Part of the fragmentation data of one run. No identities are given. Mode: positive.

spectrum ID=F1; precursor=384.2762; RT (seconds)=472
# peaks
103.0565 -> 3.5
107.0474 -> 2.1
123.0440 -> 5.9
129.0640 -> 2.3
131.0495 -> 15.8
133.0675 -> 2.2
135.0440 -> 100.0
136.0475 -> 15.7
145.0646 -> 4.1
147.0420 -> 2.5
149.0605 -> 4.4
151.0768 -> 2.3
154.1226 -> 2.4
157.0638 -> 6.8
161.0582 -> 13.1
171.0819 -> 2.2
175.0705 -> 3.9
185.0600 -> 2.8
187.0743 -> 8.2
189.0871 -> 2.3
283.1690 -> 7.9
311.1617 -> 2.8

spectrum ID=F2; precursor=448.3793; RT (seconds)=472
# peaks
107.0867 -> 1.8
135.0787 -> 2.4
137.1326 -> 1.5
149.0963 -> 3.5
151.0753 -> 10.9
152.0838 -> 9.3
163.1124 -> 4.2
164.0828 -> 23.0
165.0875 -> 4.8
173.0961 -> 1.9
175.0762 -> 1.7
177.0878 -> 1.8
189.0903 -> 15.9
190.0974 -> 4.1
191.1066 -> 100.0
192.1088 -> 13.0
193.1146 -> 1.7
203.1086 -> 7.2
204.1153 -> 1.9
217.1227 -> 2.7
231.1375 -> 2.1
430.3451 -> 3.7

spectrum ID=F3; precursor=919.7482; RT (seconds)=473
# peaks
213.0911 -> 1.0
321.2779 -> 3.8
469.3310 -> 2.4
470.3367 -> 25.5
471.3455 -> 100.0
472.3490 -> 26.2
473.3525 -> 5.0
917.6887 -> 1.8

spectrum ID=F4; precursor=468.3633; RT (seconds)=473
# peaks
96.0699 -> 8.4
105.0672 -> 7.8
143.0850 -> 14.6
149.1326 -> 7.5
151.0761 -> 100.0
152.0755 -> 10.9
153.0836 -> 10.6
170.0504 -> 7.3
171.0022 -> 9.3
175.1143 -> 8.1
178.0955 -> 8.7
189.1686 -> 7.8
191.1067 -> 21.9
203.1094 -> 9.8
206.1304 -> 7.3
213.0673 -> 7.1
213.0887 -> 31.1
214.0924 -> 8.5
243.0518 -> 18.2
321.2764 -> 56.0
414.3510 -> 7.3
431.3471 -> 15.9

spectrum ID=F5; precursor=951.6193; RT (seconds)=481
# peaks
173.0452 -> 12.0
195.1373 -> 9.3
229.1403 -> 16.0
230.1459 -> 7.5
253.1861 -> 7.9
261.2230 -> 14.2
269.1793 -> 16.2
291.1961 -> 7.4
309.2065 -> 14.7
335.2595 -> 100.0
336.2581 -> 21.3
339.1779 -> 7.9
413.2178 -> 9.9
414.2279 -> 5.6
453.2534 -> 13.0
529.3890 -> 42.3
530.3862 -> 10.3
569.4278 -> 24.2
570.4246 -> 5.9
609.4570 -> 8.4
947.5273 -> 9.3
948.5381 -> 7.1

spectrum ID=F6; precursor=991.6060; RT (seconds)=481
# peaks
282.0682 -> 45.6
335.2512 -> 42.4
361.1783 -> 46.2
533.2845 -> 53.3
681.3448 -> 100.0
682.3481 -> 56.0
683.3420 -> 61.4
713.3245 -> 60.3
806.6493 -> 46.2
989.6073 -> 49.4

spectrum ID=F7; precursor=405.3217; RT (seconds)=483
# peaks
95.0847 -> 1.1
123.0801 -> 4.9
150.0676 -> 2.3
151.0753 -> 100.0
152.0792 -> 12.2
175.1113 -> 1.6
177.0889 -> 4.8
189.1255 -> 1.2
191.1078 -> 17.3
192.1131 -> 2.9
205.1230 -> 5.4

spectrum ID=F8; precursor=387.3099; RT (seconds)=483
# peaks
122.1056 -> 5.2
149.1015 -> 5.2
151.0766 -> 46.0
173.0996 -> 5.5
175.1154 -> 18.4
176.0839 -> 6.7
177.0921 -> 19.1
189.1329 -> 13.1
191.1068 -> 100.0
192.0901 -> 8.6
192.1125 -> 7.9
205.1230 -> 13.3
241.0718 -> 5.0
279.0953 -> 6.6
285.0947 -> 5.6
286.0966 -> 5.4
296.8578 -> 5.1
297.1031 -> 7.6
299.0429 -> 5.2

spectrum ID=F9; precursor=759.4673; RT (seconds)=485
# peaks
105.0706 -> 9.7
121.1043 -> 14.0
123.1162 -> 9.2
131.0754 -> 8.8
135.1154 -> 8.5
147.1185 -> 17.5
159.1149 -> 10.2
184.0725 -> 100.0
185.0754 -> 13.9
219.1755 -> 9.2
233.1890 -> 7.3
247.1743 -> 9.4
263.1299 -> 8.1
275.2018 -> 21.3
307.2300 -> 52.9
349.2338 -> 14.2
481.2052 -> 22.1
497.3252 -> 7.8
519.2294 -> 10.2
519.2886 -> 41.1
520.2838 -> 15.2
581.4146 -> 8.5

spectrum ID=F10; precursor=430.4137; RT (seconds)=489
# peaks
95.0853 -> 7.4
117.0711 -> 4.3
121.0976 -> 5.5
151.0749 -> 42.9
165.0916 -> 8.2
175.1150 -> 7.7
177.0894 -> 11.8
189.0898 -> 10.3
190.1042 -> 7.2
191.1078 -> 18.8
203.1114 -> 4.9
203.1352 -> 4.5
205.1239 -> 15.7
217.1211 -> 5.6
311.2951 -> 100.0
312.2986 -> 16.6
313.3078 -> 6.6
319.1980 -> 9.5
337.2060 -> 52.8
355.2310 -> 4.5
360.2106 -> 7.6

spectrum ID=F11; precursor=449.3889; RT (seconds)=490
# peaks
93.0663 -> 3.5
109.0997 -> 3.8
123.0797 -> 7.9
145.1006 -> 5.1
151.0751 -> 100.0
152.0791 -> 8.8
157.1031 -> 3.8
164.0848 -> 5.4
165.0897 -> 39.2
166.9843 -> 4.7
173.0985 -> 3.8
177.0574 -> 6.1
177.0914 -> 35.5
178.0923 -> 3.7
184.9482 -> 4.5
189.0883 -> 5.2
191.1077 -> 82.0
192.1104 -> 17.0
203.1065 -> 6.0
205.1234 -> 33.5
217.1189 -> 7.0
219.1391 -> 5.4

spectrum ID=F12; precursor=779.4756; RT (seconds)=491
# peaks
109.1017 -> 6.9
119.0859 -> 7.4
129.1077 -> 5.4
147.1161 -> 11.5
161.1370 -> 7.7
171.1174 -> 6.6
184.0715 -> 5.3
189.1248 -> 8.8
207.1403 -> 28.6
281.1647 -> 5.0
307.2287 -> 6.6
314.2767 -> 9.2
337.2004 -> 5.7
351.1706 -> 6.4
445.3686 -> 5.6
519.4043 -> 100.0
520.4092 -> 37.6
521.4005 -> 5.9

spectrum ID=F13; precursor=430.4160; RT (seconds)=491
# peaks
95.0859 -> 6.7
109.1043 -> 5.4
123.0818 -> 3.3
135.0801 -> 3.2
151.0749 -> 25.3
152.0748 -> 7.0
177.0924 -> 35.4
178.1071 -> 3.4
189.1271 -> 5.8
191.1069 -> 21.0
192.1139 -> 5.0
202.0958 -> 4.1
203.1024 -> 5.0
205.1229 -> 17.5
206.1267 -> 5.1
217.1194 -> 4.6
311.2956 -> 100.0
312.3000 -> 21.2
313.3041 -> 9.9
329.2098 -> 3.4
337.2015 -> 7.6
428.3748 -> 14.8

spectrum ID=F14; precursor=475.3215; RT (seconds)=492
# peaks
165.0904 -> 6.3
175.0132 -> 4.7
191.1040 -> 5.3
233.0718 -> 5.2
251.0473 -> 100.0
252.0525 -> 24.8
269.0543 -> 4.5
281.9526 -> 4.0
307.1101 -> 85.4
308.1130 -> 15.0
335.1942 -> 5.2
363.1736 -> 52.0
364.1720 -> 19.4
472.3593 -> 4.4

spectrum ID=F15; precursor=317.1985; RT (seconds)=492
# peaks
107.0868 -> 43.7
110.9736 -> 49.3
128.9849 -> 42.2
137.0250 -> 53.3
146.9927 -> 84.9
164.9778 -> 43.7
165.0106 -> 100.0
187.0287 -> 47.7
189.0393 -> 87.4
197.0149 -> 52.3
203.0650 -> 63.3
204.1776 -> 46.2
207.0547 -> 40.2
239.0942 -> 48.3

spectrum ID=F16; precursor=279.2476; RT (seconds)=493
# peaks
79.0523 -> 12.3
81.0708 -> 35.0
91.0536 -> 13.8
93.0710 -> 17.0
95.0855 -> 100.0
96.0889 -> 9.5
105.0695 -> 12.1
107.0855 -> 34.9
109.1022 -> 66.7
117.0714 -> 5.5
119.0776 -> 6.4
121.1018 -> 10.7
123.1162 -> 17.0
131.0837 -> 19.2
133.1021 -> 16.0
135.1170 -> 22.9
137.1327 -> 9.0
145.1022 -> 14.2
147.1188 -> 12.7
149.0946 -> 5.8
149.1322 -> 7.0
219.0567 -> 5.7

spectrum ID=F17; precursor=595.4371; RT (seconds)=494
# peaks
301.2033 -> 1.5
317.1105 -> 1.5
317.1799 -> 93.8
318.1841 -> 23.1
319.1797 -> 2.7
335.1897 -> 100.0
336.1941 -> 15.5
337.1978 -> 2.9
358.2078 -> 5.0

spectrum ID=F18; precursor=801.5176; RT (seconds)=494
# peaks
305.1711 -> 5.1
307.2300 -> 8.6
333.2035 -> 32.7
334.2125 -> 5.9
335.2580 -> 4.5
469.2803 -> 4.3
491.2617 -> 100.0
492.2686 -> 22.1
519.2572 -> 11.7
520.2629 -> 11.8
521.2626 -> 3.4
523.2546 -> 7.6
524.2487 -> 3.1
551.2810 -> 36.6
552.2931 -> 9.7
553.2943 -> 3.1
639.4263 -> 5.7
663.3688 -> 5.6
677.3898 -> 4.2
703.3998 -> 5.1
798.4536 -> 4.7
799.4655 -> 6.9

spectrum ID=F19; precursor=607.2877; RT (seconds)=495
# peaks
202.0785 -> 7.7
325.2021 -> 6.5
330.1220 -> 7.3
331.1567 -> 7.6
332.1484 -> 29.8
333.1529 -> 15.9
445.2131 -> 10.1
446.2105 -> 8.4
447.2114 -> 7.2
473.2376 -> 6.6
474.2081 -> 12.2
475.2175 -> 9.8
476.2178 -> 7.2
502.2306 -> 6.4
519.2405 -> 52.2
520.2406 -> 25.6
547.2311 -> 100.0
548.2355 -> 32.4
549.2413 -> 11.8
561.2504 -> 7.4
579.2612 -> 75.8
580.2639 -> 28.7

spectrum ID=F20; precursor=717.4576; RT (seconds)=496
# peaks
109.0307 -> 6.7
109.1001 -> 6.0
133.1037 -> 5.3
151.1101 -> 7.6
184.0737 -> 10.3
191.1025 -> 8.3
221.1184 -> 11.9
226.0393 -> 5.0
280.2402 -> 5.7
308.3000 -> 7.6
317.1769 -> 12.2
335.1922 -> 29.0
335.2565 -> 8.5
439.1947 -> 39.8
440.1949 -> 10.0
497.3052 -> 6.3
519.2937 -> 100.0
520.2983 -> 20.7
521.2811 -> 11.5
555.3235 -> 6.4
580.2712 -> 5.1
715.3980 -> 11.3

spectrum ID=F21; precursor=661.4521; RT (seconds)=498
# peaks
83.0479 -> 13.0
109.1020 -> 14.1
201.1632 -> 20.0
217.0486 -> 14.6
263.1470 -> 13.5
277.1529 -> 17.3
279.1292 -> 17.6
343.2245 -> 17.5
458.0807 -> 16.5
463.2580 -> 19.3
476.2718 -> 48.9
477.2713 -> 16.8
478.2650 -> 16.3
545.3529 -> 13.5
548.3113 -> 18.1
589.3564 -> 100.0
590.3552 -> 41.7
603.1605 -> 13.8
603.3885 -> 18.8
605.3444 -> 16.6
658.4205 -> 14.0
659.2406 -> 25.4

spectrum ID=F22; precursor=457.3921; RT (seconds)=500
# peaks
95.0834 -> 8.2
105.0690 -> 7.5
119.0840 -> 11.1
121.1021 -> 15.5
133.1016 -> 18.4
135.1167 -> 8.8
136.1217 -> 6.9
145.1002 -> 7.8
147.1180 -> 6.2
161.1355 -> 11.1
163.1485 -> 13.1
165.0932 -> 9.5
175.1458 -> 6.1
189.1353 -> 6.0
189.1616 -> 19.0
191.1802 -> 69.0
192.1773 -> 8.0
201.1650 -> 6.1
203.1803 -> 100.0
204.1855 -> 9.1
205.1933 -> 6.9
249.1902 -> 9.6

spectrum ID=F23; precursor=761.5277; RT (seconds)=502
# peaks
107.0862 -> 17.8
109.0993 -> 9.9
119.0851 -> 9.2
121.0984 -> 15.9
131.0858 -> 7.2
135.1171 -> 11.1
149.1331 -> 13.6
173.0416 -> 8.2
184.0736 -> 38.2
189.1598 -> 8.2
215.1798 -> 9.2
269.1783 -> 20.8
275.1982 -> 15.6
307.2264 -> 100.0
308.2309 -> 20.8
309.2080 -> 8.9
349.2417 -> 8.0
374.3085 -> 12.0
413.2156 -> 12.3
501.3581 -> 23.9
502.3593 -> 9.2
581.4196 -> 7.6

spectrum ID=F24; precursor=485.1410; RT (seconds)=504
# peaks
193.1184 -> 62.4
224.0674 -> 100.0
225.0462 -> 88.6
301.0510 -> 87.2
335.1927 -> 65.9
422.3284 -> 55.3

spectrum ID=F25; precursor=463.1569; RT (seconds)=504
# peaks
149.0962 -> 3.9
165.0915 -> 13.6
167.0562 -> 6.4
203.1071 -> 4.2
207.0348 -> 9.0
223.0646 -> 53.4
224.0669 -> 13.3
225.0431 -> 100.0
226.0441 -> 19.9
227.0312 -> 8.4
266.9972 -> 4.1
281.0499 -> 17.6
282.0516 -> 4.3
283.0331 -> 7.8
284.0270 -> 3.1
285.0106 -> 18.7
297.0843 -> 3.6
299.0626 -> 95.8
300.0641 -> 20.1
301.0574 -> 13.5
303.0234 -> 3.1
355.0665 -> 7.8

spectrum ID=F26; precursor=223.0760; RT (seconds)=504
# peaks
132.9608 -> 19.7
135.0446 -> 18.5
164.9836 -> 25.2
165.9875 -> 22.5
167.9973 -> 20.6
171.0163 -> 18.7
191.0026 -> 100.0
192.0036 -> 24.5
207.0309 -> 94.2
208.0304 -> 22.5
209.0136 -> 74.3
210.0139 -> 26.6

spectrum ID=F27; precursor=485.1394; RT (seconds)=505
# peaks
114.0934 -> 19.6
131.0716 -> 17.9
148.9960 -> 17.2
179.1444 -> 17.2
223.0625 -> 24.8
224.0743 -> 27.7
225.0529 -> 66.9
226.0493 -> 39.6
227.0414 -> 100.0
228.0420 -> 27.9
283.0515 -> 27.7
284.0373 -> 19.8
285.0191 -> 18.7
286.0067 -> 23.3
287.0085 -> 22.7
299.0647 -> 44.5
300.0621 -> 18.5
301.0582 -> 88.0
302.0603 -> 46.6
303.0509 -> 36.2
321.2769 -> 24.4
357.0648 -> 21.1

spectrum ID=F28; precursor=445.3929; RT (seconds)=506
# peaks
109.0991 -> 1.0
137.0963 -> 7.1
149.0954 -> 2.4
165.0913 -> 100.0
166.0944 -> 10.5
167.0535 -> 1.2
167.0986 -> 1.2
175.1106 -> 1.1
177.0921 -> 6.0
178.0944 -> 1.3
189.0902 -> 4.3
191.1067 -> 3.3
193.1223 -> 1.4
203.1080 -> 12.9
204.1105 -> 2.2
205.1222 -> 1.0
217.1260 -> 1.8
221.1229 -> 1.2
225.0424 -> 1.0
231.1361 -> 1.3
359.0262 -> 1.8
427.3646 -> 1.2

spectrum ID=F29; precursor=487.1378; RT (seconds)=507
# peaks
151.0766 -> 2.0
190.0073 -> 2.0
227.0577 -> 2.0
228.0432 -> 2.3
294.1890 -> 2.3
301.0645 -> 3.5
322.2807 -> 3.0
400.1212 -> 2.0
484.3697 -> 2.5
485.1099 -> 60.4
485.3583 -> 100.0

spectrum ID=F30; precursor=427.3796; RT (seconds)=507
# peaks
137.0965 -> 9.8
147.1137 -> 5.7
149.0972 -> 13.9
151.0701 -> 7.4
165.0913 -> 66.9
166.0930 -> 11.8
174.0654 -> 4.3
177.0892 -> 6.7
179.1093 -> 4.5
185.9802 -> 4.4
189.0899 -> 21.5
189.1261 -> 7.4
190.0942 -> 6.8
203.0595 -> 4.7
203.1069 -> 100.0
204.1100 -> 24.5
205.1197 -> 12.1
217.1194 -> 4.6
231.1360 -> 5.3
242.0797 -> 4.3
298.2794 -> 5.2
311.2978 -> 4.6

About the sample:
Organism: Homo sapiens and Solanum lycopersicum mixture
Instrument: maXis
Material: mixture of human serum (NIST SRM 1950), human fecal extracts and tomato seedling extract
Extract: 70/30 methanol/water, SPE Oasis HLB
Serum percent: 0
Title: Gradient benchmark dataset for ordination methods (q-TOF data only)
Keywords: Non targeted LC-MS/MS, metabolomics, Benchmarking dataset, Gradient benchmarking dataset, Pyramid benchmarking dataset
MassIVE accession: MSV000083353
